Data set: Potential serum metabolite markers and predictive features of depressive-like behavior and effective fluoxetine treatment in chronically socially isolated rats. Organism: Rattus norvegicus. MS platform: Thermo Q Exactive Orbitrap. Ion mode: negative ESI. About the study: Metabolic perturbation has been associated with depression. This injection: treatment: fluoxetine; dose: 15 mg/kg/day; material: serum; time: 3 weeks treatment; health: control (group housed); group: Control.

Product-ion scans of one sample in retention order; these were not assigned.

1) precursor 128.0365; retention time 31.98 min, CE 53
(128.037,100) (89.564,88) (72.632,80) (55.462,74)

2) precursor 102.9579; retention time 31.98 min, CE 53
(93.347,97) (93.005,100) (64.804,84)

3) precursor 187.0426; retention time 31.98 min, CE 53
(187.043,100) (110.272,68) (63.435,50) (62.703,66) (54.873,53) (51.937,52)

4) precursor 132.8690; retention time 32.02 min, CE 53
(132.869,100) (115.270,19) (81.581,23) (72.987,21) (68.502,17) (58.467,16) (57.135,20)

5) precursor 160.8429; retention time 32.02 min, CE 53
(160.843,100) (97.964,39) (64.052,35) (52.082,33)

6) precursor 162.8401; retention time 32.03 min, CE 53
(162.840,100) (125.047,49) (114.156,51) (61.988,57)

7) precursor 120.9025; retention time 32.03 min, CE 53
(107.203,89) (105.154,83) (101.767,73) (91.976,100) (87.698,82) (80.752,75) (53.308,64)

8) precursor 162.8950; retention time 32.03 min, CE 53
(147.229,55) (123.322,46) (111.562,46) (61.988,100) (52.672,42)

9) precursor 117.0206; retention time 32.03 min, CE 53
(105.625,18) (99.927,100) (58.133,16) (54.718,15)

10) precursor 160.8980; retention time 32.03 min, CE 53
(107.617,100) (78.079,91)

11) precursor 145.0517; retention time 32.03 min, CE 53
(110.613,94) (108.694,97) (93.817,100) (87.542,82) (80.439,78) (75.723,91) (73.162,86) (52.734,70)

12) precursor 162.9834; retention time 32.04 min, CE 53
(125.084,76) (98.102,100) (73.315,75)
